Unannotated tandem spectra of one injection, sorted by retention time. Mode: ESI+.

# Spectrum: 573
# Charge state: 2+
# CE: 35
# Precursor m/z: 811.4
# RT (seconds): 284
mass | RelativeIntensity
:-: | :-:
666.1 | 13
680.1 | 55
681.1 | 12
722.7 | 10
736.6 | 100
737.7 | 21
787.9 | 9
788.6 | 11
793.3 | 6
994.6 | 4
1065.6 | 7
1066.6 | 6
1164.6 | 18
1165.6 | 11
1166.7 | 4
1221.7 | 7
1222.8 | 5
END

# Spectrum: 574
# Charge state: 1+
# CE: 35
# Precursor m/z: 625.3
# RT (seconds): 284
mass | RelativeIntensity
:-: | :-:
349.3 | 4
381.3 | 13
395.3 | 24
396.4 | 6
411.3 | 6
413.3 | 65
414.4 | 16
448.4 | 5
593.3 | 19
594.4 | 6
607.3 | 100
608.3 | 44
609.3 | 5
END

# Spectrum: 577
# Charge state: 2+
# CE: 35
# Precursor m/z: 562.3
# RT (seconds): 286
mass | RelativeIntensity
:-: | :-:
400.6 | 16
432.6 | 10
433.4 | 4
441.1 | 5
475.1 | 16
475.9 | 5
498.2 | 4
531.7 | 18
532.6 | 7
533.6 | 100
534.6 | 23
553.7 | 10
799.5 | 5
856.5 | 13
857.5 | 8
858.5 | 5
END

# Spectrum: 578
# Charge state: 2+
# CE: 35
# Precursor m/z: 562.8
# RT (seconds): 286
mass | RelativeIntensity
:-: | :-:
307.3 | 5
400.5 | 20
401.4 | 5
432.3 | 5
433.1 | 7
442.2 | 5
475.1 | 16
476.1 | 6
484.0 | 7
531.7 | 22
532.8 | 10
533.6 | 100
534.5 | 38
553.6 | 17
554.6 | 5
799.5 | 6
856.5 | 15
857.5 | 9
END

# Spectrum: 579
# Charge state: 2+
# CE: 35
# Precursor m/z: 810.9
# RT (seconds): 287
mass | RelativeIntensity
:-: | :-:
666.1 | 23
680.1 | 81
681.1 | 17
722.5 | 12
723.3 | 11
736.4 | 100
737.1 | 77
738.1 | 6
788.1 | 28
789.1 | 8
793.3 | 17
794.0 | 6
1065.6 | 10
1066.6 | 8
1164.6 | 27
1165.7 | 19
1221.6 | 14
1222.6 | 6
END

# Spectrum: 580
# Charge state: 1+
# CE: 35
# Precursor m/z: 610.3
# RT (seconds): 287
mass | RelativeIntensity
:-: | :-:
195.1 | 15
236.3 | 6
365.2 | 12
366.3 | 4
368.3 | 9
397.3 | 100
398.3 | 24
436.2 | 14
448.3 | 95
449.3 | 21
577.3 | 22
578.3 | 7
END

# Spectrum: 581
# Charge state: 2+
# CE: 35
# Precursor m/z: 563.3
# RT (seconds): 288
mass | RelativeIntensity
:-: | :-:
400.5 | 28
401.5 | 7
432.3 | 9
433.0 | 10
441.5 | 16
475.1 | 28
476.1 | 9
484.0 | 8
531.7 | 34
533.3 | 98
534.1 | 100
534.9 | 15
553.7 | 26
554.6 | 12
799.4 | 9
856.5 | 20
857.5 | 17
858.5 | 9
END

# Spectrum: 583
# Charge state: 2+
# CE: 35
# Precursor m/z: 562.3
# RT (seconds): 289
mass | RelativeIntensity
:-: | :-:
400.5 | 12
432.4 | 6
442.1 | 5
475.1 | 11
476.0 | 6
531.6 | 19
532.6 | 7
533.7 | 100
534.6 | 24
553.7 | 13
799.5 | 5
856.5 | 13
857.6 | 8
858.6 | 4
END

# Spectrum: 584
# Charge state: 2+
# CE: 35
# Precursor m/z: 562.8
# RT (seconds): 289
mass | RelativeIntensity
:-: | :-:
210.2 | 4
307.2 | 7
400.5 | 19
432.6 | 10
441.1 | 5
475.1 | 9
475.9 | 5
531.6 | 21
533.6 | 100
534.6 | 31
535.4 | 4
553.7 | 14
554.6 | 5
799.5 | 5
856.5 | 16
857.5 | 6
858.6 | 4
END

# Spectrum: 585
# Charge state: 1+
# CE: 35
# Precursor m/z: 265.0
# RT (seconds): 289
mass | RelativeIntensity
:-: | :-:
223.9 | 100
225.0 | 13
241.8 | 16
END

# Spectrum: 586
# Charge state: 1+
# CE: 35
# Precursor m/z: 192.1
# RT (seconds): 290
mass | RelativeIntensity
:-: | :-:
150.1 | 12
151.0 | 100
END

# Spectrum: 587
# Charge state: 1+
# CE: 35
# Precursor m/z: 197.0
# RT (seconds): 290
mass | RelativeIntensity
:-: | :-:
151.0 | 100
END

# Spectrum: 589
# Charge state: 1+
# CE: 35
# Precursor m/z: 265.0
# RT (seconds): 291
mass | RelativeIntensity
:-: | :-:
224.0 | 100
225.0 | 19
241.8 | 17
END

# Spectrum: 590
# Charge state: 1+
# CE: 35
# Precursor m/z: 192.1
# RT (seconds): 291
mass | RelativeIntensity
:-: | :-:
150.1 | 14
151.0 | 100
152.0 | 4
END

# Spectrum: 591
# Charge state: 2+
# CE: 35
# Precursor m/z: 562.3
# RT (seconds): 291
mass | RelativeIntensity
:-: | :-:
307.3 | 6
400.5 | 20
401.5 | 5
432.3 | 7
433.0 | 6
441.3 | 5
475.1 | 14
476.0 | 6
531.7 | 18
532.6 | 7
533.6 | 100
534.6 | 32
553.4 | 11
554.1 | 11
799.5 | 6
856.5 | 15
857.6 | 6
END

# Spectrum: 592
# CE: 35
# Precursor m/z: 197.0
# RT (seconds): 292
mass | RelativeIntensity
:-: | :-:
151.0 | 100
END

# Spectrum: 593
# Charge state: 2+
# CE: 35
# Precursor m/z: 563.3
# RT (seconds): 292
mass | RelativeIntensity
:-: | :-:
307.3 | 6
400.3 | 17
401.1 | 16
432.6 | 12
441.2 | 8
475.1 | 17
476.2 | 7
531.5 | 18
532.1 | 17
533.3 | 80
534.1 | 100
535.0 | 20
553.6 | 23
554.6 | 7
799.4 | 9
856.5 | 18
857.5 | 16
858.6 | 7
END

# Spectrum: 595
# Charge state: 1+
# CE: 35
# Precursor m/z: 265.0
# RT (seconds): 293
mass | RelativeIntensity
:-: | :-:
224.0 | 100
225.1 | 18
241.8 | 18
END

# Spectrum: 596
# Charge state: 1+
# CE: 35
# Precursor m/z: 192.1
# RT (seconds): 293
mass | RelativeIntensity
:-: | :-:
150.0 | 19
151.0 | 100
152.0 | 4
END

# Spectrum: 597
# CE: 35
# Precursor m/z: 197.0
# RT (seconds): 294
mass | RelativeIntensity
:-: | :-:
151.0 | 100
END

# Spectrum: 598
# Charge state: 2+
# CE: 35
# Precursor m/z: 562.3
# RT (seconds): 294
mass | RelativeIntensity
:-: | :-:
400.7 | 29
401.4 | 8
432.2 | 11
433.0 | 10
441.1 | 6
475.2 | 29
531.6 | 29
532.5 | 11
533.4 | 95
534.1 | 100
535.0 | 19
540.5 | 7
553.6 | 19
799.4 | 10
800.4 | 7
856.5 | 23
857.6 | 9
858.6 | 8
END

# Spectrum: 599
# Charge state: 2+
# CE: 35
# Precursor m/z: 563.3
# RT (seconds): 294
mass | RelativeIntensity
:-: | :-:
307.3 | 7
400.6 | 15
401.5 | 5
432.4 | 7
433.4 | 7
441.2 | 5
475.1 | 17
484.0 | 6
531.7 | 18
532.6 | 8
533.7 | 100
534.5 | 22
553.6 | 17
554.6 | 8
799.5 | 9
856.5 | 14
857.6 | 10
858.6 | 4
END

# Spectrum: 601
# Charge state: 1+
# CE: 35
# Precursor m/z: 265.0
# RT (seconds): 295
mass | RelativeIntensity
:-: | :-:
224.0 | 100
225.0 | 16
241.9 | 14
END

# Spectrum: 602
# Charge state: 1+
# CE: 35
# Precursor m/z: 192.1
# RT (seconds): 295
mass | RelativeIntensity
:-: | :-:
150.1 | 21
151.0 | 100
152.1 | 4
END

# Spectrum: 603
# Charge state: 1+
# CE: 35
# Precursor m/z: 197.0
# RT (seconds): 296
mass | RelativeIntensity
:-: | :-:
151.0 | 100
END

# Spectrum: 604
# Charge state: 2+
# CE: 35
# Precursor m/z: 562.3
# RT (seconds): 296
mass | RelativeIntensity
:-: | :-:
307.2 | 7
400.3 | 12
401.1 | 12
432.3 | 8
433.0 | 10
475.2 | 18
483.7 | 7
531.4 | 18
532.2 | 17
533.4 | 86
534.1 | 100
535.1 | 17
553.6 | 23
554.5 | 7
799.4 | 9
856.5 | 19
857.5 | 13
858.6 | 7
END

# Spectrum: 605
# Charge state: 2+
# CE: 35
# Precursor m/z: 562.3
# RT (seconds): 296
mass | RelativeIntensity
:-: | :-:
307.2 | 4
400.6 | 15
401.4 | 4
432.4 | 9
441.2 | 4
475.1 | 14
531.7 | 19
533.6 | 100
534.7 | 26
553.6 | 13
799.4 | 5
856.5 | 14
857.5 | 9
858.5 | 4
END

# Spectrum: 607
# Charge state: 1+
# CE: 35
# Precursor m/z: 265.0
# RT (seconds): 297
mass | RelativeIntensity
:-: | :-:
224.0 | 100
225.0 | 16
241.8 | 16
END

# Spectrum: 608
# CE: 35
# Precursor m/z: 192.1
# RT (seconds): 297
mass | RelativeIntensity
:-: | :-:
150.1 | 22
151.0 | 100
151.9 | 6
END

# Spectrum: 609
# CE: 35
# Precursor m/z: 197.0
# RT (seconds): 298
mass | RelativeIntensity
:-: | :-:
151.0 | 100
END

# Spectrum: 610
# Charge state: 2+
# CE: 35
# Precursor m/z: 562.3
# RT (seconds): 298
mass | RelativeIntensity
:-: | :-:
307.4 | 9
400.4 | 19
401.2 | 13
432.6 | 13
441.5 | 9
475.1 | 22
476.1 | 9
483.8 | 8
531.7 | 27
532.6 | 9
533.4 | 87
534.1 | 100
535.0 | 11
553.7 | 19
799.4 | 7
856.5 | 22
857.6 | 12
858.6 | 8
END

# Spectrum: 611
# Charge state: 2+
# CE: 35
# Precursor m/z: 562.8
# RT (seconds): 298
mass | RelativeIntensity
:-: | :-:
307.4 | 6
400.5 | 19
401.4 | 5
432.6 | 7
442.1 | 5
475.1 | 15
476.3 | 5
498.3 | 6
531.8 | 25
533.6 | 100
534.6 | 35
553.6 | 11
799.6 | 6
800.7 | 4
856.5 | 14
857.5 | 10
858.5 | 4
END

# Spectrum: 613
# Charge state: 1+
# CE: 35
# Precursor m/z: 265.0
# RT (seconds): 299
mass | RelativeIntensity
:-: | :-:
224.0 | 100
225.0 | 17
241.8 | 17
END

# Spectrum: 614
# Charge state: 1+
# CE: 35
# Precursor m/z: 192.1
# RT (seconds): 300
mass | RelativeIntensity
:-: | :-:
150.0 | 26
151.0 | 100
152.0 | 9
END

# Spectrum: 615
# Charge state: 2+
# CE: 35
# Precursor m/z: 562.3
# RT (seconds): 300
mass | RelativeIntensity
:-: | :-:
307.3 | 4
400.4 | 11
401.0 | 6
432.3 | 7
441.0 | 4
474.8 | 8
475.7 | 12
484.0 | 4
531.7 | 19
532.6 | 7
533.6 | 100
534.5 | 34
553.7 | 17
799.6 | 5
856.5 | 14
857.5 | 7
END

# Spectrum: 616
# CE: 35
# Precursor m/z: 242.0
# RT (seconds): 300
mass | RelativeIntensity
:-: | :-:
223.9 | 100
225.1 | 5
241.8 | 7
END

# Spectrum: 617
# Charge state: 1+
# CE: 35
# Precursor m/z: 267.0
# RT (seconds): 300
mass | RelativeIntensity
:-: | :-:
224.1 | 11
225.0 | 98
226.0 | 100
227.0 | 12
242.9 | 15
243.9 | 16
END

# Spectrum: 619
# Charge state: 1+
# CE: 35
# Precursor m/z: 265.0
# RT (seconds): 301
mass | RelativeIntensity
:-: | :-:
224.0 | 100
225.1 | 15
241.8 | 19
END

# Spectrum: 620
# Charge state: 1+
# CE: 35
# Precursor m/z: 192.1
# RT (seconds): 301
mass | RelativeIntensity
:-: | :-:
150.1 | 32
151.0 | 100
152.0 | 10
END

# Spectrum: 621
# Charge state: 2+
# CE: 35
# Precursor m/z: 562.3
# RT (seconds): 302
mass | RelativeIntensity
:-: | :-:
400.6 | 15
432.5 | 8
441.2 | 5
474.8 | 9
475.7 | 10
531.4 | 12
532.1 | 15
533.6 | 100
534.6 | 24
553.6 | 13
856.5 | 11
857.6 | 8
END

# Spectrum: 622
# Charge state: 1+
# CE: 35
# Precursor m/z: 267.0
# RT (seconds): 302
mass | RelativeIntensity
:-: | :-:
224.2 | 13
225.0 | 91
226.0 | 100
227.1 | 10
242.9 | 17
243.9 | 17
END

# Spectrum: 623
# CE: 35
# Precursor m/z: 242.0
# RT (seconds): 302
mass | RelativeIntensity
:-: | :-:
224.0 | 100
225.1 | 5
241.8 | 8
END

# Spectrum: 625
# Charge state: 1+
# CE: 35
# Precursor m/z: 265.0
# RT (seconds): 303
mass | RelativeIntensity
:-: | :-:
224.0 | 100
225.0 | 17
241.8 | 17
END

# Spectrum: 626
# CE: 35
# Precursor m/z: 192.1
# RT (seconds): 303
mass | RelativeIntensity
:-: | :-:
150.0 | 42
151.0 | 100
152.0 | 8
END

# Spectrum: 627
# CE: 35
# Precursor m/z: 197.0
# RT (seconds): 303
mass | RelativeIntensity
:-: | :-:
151.0 | 100
END

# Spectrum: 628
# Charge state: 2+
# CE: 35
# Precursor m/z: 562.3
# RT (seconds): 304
mass | RelativeIntensity
:-: | :-:
210.2 | 5
307.4 | 6
400.5 | 22
432.6 | 13
475.1 | 16
476.1 | 8
484.0 | 9
531.7 | 26
532.7 | 9
533.4 | 85
534.1 | 100
534.9 | 14
553.4 | 9
554.0 | 10
799.4 | 10
856.5 | 19
857.6 | 12
858.5 | 6
END

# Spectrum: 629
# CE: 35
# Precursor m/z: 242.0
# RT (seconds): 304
mass | RelativeIntensity
:-: | :-:
223.9 | 100
241.8 | 8
END

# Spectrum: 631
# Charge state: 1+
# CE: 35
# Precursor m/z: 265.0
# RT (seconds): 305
mass | RelativeIntensity
:-: | :-:
224.0 | 100
225.0 | 17
241.8 | 18
END

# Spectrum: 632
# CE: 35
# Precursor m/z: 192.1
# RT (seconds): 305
mass | RelativeIntensity
:-: | :-:
150.0 | 54
151.0 | 100
152.0 | 19
END

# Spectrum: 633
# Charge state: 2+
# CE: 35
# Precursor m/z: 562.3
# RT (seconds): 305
mass | RelativeIntensity
:-: | :-:
307.2 | 7
400.3 | 19
401.0 | 12
432.3 | 9
433.2 | 8
475.1 | 27
476.0 | 9
484.0 | 7
531.7 | 28
532.5 | 11
533.4 | 90
534.1 | 100
535.0 | 12
553.6 | 19
799.3 | 10
856.6 | 22
857.6 | 11
858.6 | 7
END

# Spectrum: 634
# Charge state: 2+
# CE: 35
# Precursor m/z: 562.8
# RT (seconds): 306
mass | RelativeIntensity
:-: | :-:
400.4 | 8
401.2 | 7
432.5 | 7
433.6 | 5
475.1 | 14
476.1 | 6
531.6 | 18
533.6 | 100
534.6 | 29
553.7 | 14
799.4 | 6
856.5 | 11
857.5 | 9
858.6 | 5
END

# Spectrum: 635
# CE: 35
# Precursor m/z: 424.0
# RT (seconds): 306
mass | RelativeIntensity
:-: | :-:
382.9 | 100
384.0 | 17
400.7 | 21
END

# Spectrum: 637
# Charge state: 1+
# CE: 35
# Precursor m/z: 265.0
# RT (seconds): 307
mass | RelativeIntensity
:-: | :-:
224.0 | 100
225.0 | 21
241.8 | 17
END

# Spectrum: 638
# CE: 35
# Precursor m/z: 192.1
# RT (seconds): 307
mass | RelativeIntensity
:-: | :-:
150.0 | 86
151.0 | 100
152.0 | 26
END

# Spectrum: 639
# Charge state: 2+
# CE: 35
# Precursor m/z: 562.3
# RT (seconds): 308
mass | RelativeIntensity
:-: | :-:
307.3 | 4
400.5 | 18
432.3 | 5
433.1 | 5
441.2 | 5
475.1 | 15
476.0 | 5
484.7 | 5
531.7 | 21
532.6 | 6
533.6 | 100
534.6 | 35
553.6 | 18
799.4 | 4
856.6 | 15
857.6 | 8
858.6 | 4
END

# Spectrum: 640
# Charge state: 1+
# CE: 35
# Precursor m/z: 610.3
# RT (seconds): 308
mass | RelativeIntensity
:-: | :-:
195.1 | 16
236.3 | 9
365.3 | 11
366.3 | 5
368.3 | 11
396.5 | 8
397.3 | 100
398.3 | 27
436.1 | 15
448.3 | 96
449.3 | 25
450.3 | 4
577.3 | 30
578.4 | 7
END

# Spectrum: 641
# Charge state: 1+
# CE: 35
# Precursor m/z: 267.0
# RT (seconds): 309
mass | RelativeIntensity
:-: | :-:
224.1 | 11
225.0 | 99
226.0 | 100
227.0 | 16
242.4 | 4
243.1 | 14
244.0 | 16
249.1 | 6
END

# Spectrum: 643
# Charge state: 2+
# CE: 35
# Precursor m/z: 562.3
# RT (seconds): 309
mass | RelativeIntensity
:-: | :-:
307.2 | 7
400.5 | 17
432.3 | 5
433.1 | 7
475.1 | 13
476.1 | 6
483.8 | 4
531.6 | 19
532.6 | 5
533.6 | 100
534.5 | 33
553.6 | 14
799.5 | 5
800.4 | 5
856.5 | 13
857.6 | 8
END

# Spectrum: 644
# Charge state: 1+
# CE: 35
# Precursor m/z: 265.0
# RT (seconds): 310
mass | RelativeIntensity
:-: | :-:
224.0 | 100
225.0 | 19
241.8 | 17
END

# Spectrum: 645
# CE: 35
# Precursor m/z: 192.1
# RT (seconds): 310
mass | RelativeIntensity
:-: | :-:
150.0 | 100
151.0 | 93
152.0 | 46
170.2 | 4
END

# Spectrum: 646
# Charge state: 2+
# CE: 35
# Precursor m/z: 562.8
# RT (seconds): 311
mass | RelativeIntensity
:-: | :-:
307.3 | 7
400.7 | 24
432.5 | 11
433.4 | 5
441.2 | 8
474.9 | 18
475.6 | 13
476.6 | 6
483.8 | 6
531.7 | 32
533.3 | 97
534.1 | 100
535.0 | 22
553.7 | 18
799.5 | 10
856.5 | 21
857.6 | 10
858.5 | 6
END

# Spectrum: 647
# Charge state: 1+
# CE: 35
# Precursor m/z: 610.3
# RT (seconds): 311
mass | RelativeIntensity
:-: | :-:
195.1 | 16
236.2 | 8
365.3 | 14
368.3 | 7
395.3 | 4
397.2 | 100
398.2 | 22
436.2 | 14
448.3 | 97
449.3 | 20
450.4 | 4
577.3 | 27
578.3 | 8
END

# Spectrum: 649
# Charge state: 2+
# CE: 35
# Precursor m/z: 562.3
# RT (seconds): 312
mass | RelativeIntensity
:-: | :-:
307.3 | 7
400.5 | 26
401.4 | 9
432.6 | 15
441.2 | 9
441.8 | 5
475.2 | 24
476.3 | 7
498.1 | 7
531.6 | 30
533.3 | 91
534.1 | 100
535.0 | 13
553.6 | 15
799.4 | 11
856.5 | 22
857.5 | 10
858.5 | 7
END

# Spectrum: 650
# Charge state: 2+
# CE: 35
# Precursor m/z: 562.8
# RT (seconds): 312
mass | RelativeIntensity
:-: | :-:
307.4 | 6
400.5 | 18
433.1 | 5
441.6 | 6
474.9 | 10
475.5 | 7
476.4 | 4
531.6 | 19
533.6 | 100
534.6 | 46
553.6 | 18
799.5 | 7
856.6 | 10
857.5 | 8
END

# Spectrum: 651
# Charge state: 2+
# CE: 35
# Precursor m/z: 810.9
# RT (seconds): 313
mass | RelativeIntensity
:-: | :-:
666.0 | 17
666.8 | 7
680.1 | 61
681.1 | 9
722.3 | 7
723.1 | 7
727.7 | 8
736.6 | 100
737.6 | 17
788.1 | 16
793.1 | 8
994.6 | 6
1065.5 | 9
1066.6 | 5
1164.6 | 18
1165.6 | 9
1166.6 | 5
1221.6 | 11
END

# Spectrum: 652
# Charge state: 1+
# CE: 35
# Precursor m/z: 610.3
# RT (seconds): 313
mass | RelativeIntensity
:-: | :-:
195.1 | 16
236.2 | 7
365.2 | 10
368.2 | 11
396.4 | 6
397.3 | 89
398.3 | 21
436.1 | 12
448.3 | 100
449.3 | 24
577.3 | 23
578.4 | 8
END

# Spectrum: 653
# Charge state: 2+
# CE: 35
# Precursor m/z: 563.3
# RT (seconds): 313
mass | RelativeIntensity
:-: | :-:
307.3 | 8
400.5 | 30
432.3 | 12
433.2 | 9
441.3 | 11
475.1 | 27
476.1 | 11
498.0 | 7
531.6 | 39
533.3 | 98
534.2 | 100
535.1 | 26
553.7 | 32
554.5 | 7
799.4 | 9
856.6 | 24
857.6 | 18
858.5 | 10
END

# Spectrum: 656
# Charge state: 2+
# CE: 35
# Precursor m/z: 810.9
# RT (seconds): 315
mass | RelativeIntensity
:-: | :-:
308.3 | 6
666.1 | 19
679.8 | 53
680.5 | 45
681.7 | 5
722.6 | 30
736.4 | 100
737.0 | 61
737.6 | 26
788.2 | 40
793.2 | 19
794.2 | 7
1065.4 | 8
1066.5 | 5
1164.6 | 30
1165.6 | 17
1221.7 | 15
1222.6 | 6
END

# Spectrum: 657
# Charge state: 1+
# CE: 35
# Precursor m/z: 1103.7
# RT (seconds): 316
mass | RelativeIntensity
:-: | :-:
339.3 | 7
485.3 | 14
486.3 | 14
504.3 | 6
607.3 | 8
647.4 | 23
648.3 | 7
665.3 | 100
666.4 | 35
667.4 | 10
833.9 | 7
859.4 | 5
891.7 | 8
892.5 | 11
1043.5 | 42
1044.5 | 20
1083.6 | 23
1084.6 | 12
END

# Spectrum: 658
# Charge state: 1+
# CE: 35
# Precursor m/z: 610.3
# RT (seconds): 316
mass | RelativeIntensity
:-: | :-:
195.2 | 21
236.2 | 7
365.3 | 11
368.3 | 12
395.3 | 4
397.2 | 92
398.3 | 23
399.4 | 4
436.3 | 13
448.3 | 100
449.3 | 26
511.0 | 8
577.3 | 26
578.4 | 7
END

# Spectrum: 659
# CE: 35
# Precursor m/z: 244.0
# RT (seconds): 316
mass | RelativeIntensity
:-: | :-:
202.0 | 7
203.0 | 100
END

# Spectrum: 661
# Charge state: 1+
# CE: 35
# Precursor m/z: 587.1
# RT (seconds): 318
mass | RelativeIntensity
:-: | :-:
391.0 | 14
488.8 | 100
END

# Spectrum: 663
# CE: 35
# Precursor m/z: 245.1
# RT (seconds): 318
mass | RelativeIntensity
:-: | :-:
147.1 | 100
203.0 | 62
204.1 | 16
END

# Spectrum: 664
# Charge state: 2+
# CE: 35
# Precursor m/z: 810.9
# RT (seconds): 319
mass | RelativeIntensity
:-: | :-:
666.1 | 16
667.2 | 5
680.1 | 59
681.0 | 7
722.7 | 17
727.9 | 4
736.0 | 5
736.7 | 100
737.5 | 29
787.8 | 11
788.6 | 8
793.6 | 6
994.5 | 7
1065.4 | 7
1066.6 | 6
1164.5 | 21
1165.6 | 9
1221.6 | 7
END

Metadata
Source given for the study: Glycine max
MS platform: LTQ-FT (Thermo Fisher Scientific)
Run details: cultivar: Tanbakuro; tissue: green seed; organism: Glycine max
Data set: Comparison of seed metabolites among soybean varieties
